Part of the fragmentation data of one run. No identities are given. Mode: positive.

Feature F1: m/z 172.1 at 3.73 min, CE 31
**S (> 40 %)** 130.0, 153.0
**M (10–40 %)** 89.2, 125.0, 126.1, 135.2, 154.1, 155.1
**W (≤ 10 %)** 57.3, 71.1, 72.1, 88.1, 99.2, 111.1, 112.2, 129.0, 139.2, 140.1, 141.0, 143.0, 151.1

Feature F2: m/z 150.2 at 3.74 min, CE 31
**S (> 40 %)** 131.1, 132.1
**M (10–40 %)** 122.1, 130.1, 133.2, 150.2
**W (≤ 10 %)** 123.1

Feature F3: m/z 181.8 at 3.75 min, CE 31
**S (> 40 %)** 133.2, 134.1
**M (10–40 %)** 135.1
**W (≤ 10 %)** 136.2, 149.0, 163.1, 164.1

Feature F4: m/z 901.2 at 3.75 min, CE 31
**S (> 40 %)** 860.0, 863.8
**M (10–40 %)** 593.0, 649.4, 691.3, 700.1, 726.5, 727.2, 735.6, 783.1, 792.1, 866.9, 869.9, 886.5
**W (≤ 10 %)** 535.5, 584.2, 635.6, 641.1, 717.8, 718.5, 778.6, 784.1, 788.1, 793.1, 848.4, 860.8, 863.0, 882.7

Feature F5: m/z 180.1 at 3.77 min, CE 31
**S (> 40 %)** 163.1
**M (10–40 %)** 133.2, 134.1
**W (≤ 10 %)** 161.1

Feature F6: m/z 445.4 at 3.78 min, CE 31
**S (> 40 %)** 428.2, 436.7
**W (≤ 10 %)** 251.6, 273.6, 295.5, 414.8

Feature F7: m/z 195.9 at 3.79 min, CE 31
**S (> 40 %)** 163.9
**M (10–40 %)** 167.1
**W (≤ 10 %)** 150.1, 177.1, 178.1, 179.0

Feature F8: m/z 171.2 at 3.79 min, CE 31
**S (> 40 %)** 89.1
**M (10–40 %)** 72.1
**W (≤ 10 %)** 152.2, 153.2

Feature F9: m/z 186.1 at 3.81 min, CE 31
**S (> 40 %)** 110.1, 167.1, 168.2, 169.0
**M (10–40 %)** 123.2, 139.1, 140.1, 151.1, 153.0, 154.0, 157.1
**W (≤ 10 %)** 111.1, 125.0, 126.1, 138.1, 141.2, 142.1, 143.0, 144.2, 149.1, 158.2, 159.2, 170.1

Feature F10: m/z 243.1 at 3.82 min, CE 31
**S (> 40 %)** 172.1, 198.1, 200.1
**M (10–40 %)** 199.3, 216.1, 226.0, 243.1
**W (≤ 10 %)** 173.1, 201.1, 225.3, 227.1

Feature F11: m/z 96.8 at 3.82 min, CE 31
**S (> 40 %)** 69.2, 79.2
**M (10–40 %)** 55.1, 67.1
**W (≤ 10 %)** 68.1, 81.2, 97.1

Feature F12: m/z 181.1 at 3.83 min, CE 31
**S (> 40 %)** 133.2, 134.1
**M (10–40 %)** 135.1, 149.0
**W (≤ 10 %)** 132.2, 162.1, 163.1

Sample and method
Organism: Rattus norvegicus
Acquired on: Thermo Q Exactive Orbitrap
Study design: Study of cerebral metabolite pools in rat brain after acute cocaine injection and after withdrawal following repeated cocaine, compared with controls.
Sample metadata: material: brain tissue; method: positive mode, reversed phase C18-PFP; chromatography: Reversed phase; ACE Excel 2 C18-PFP (100 x 2.1mm, 2um)
Project: Cocaine administration and withdrawal
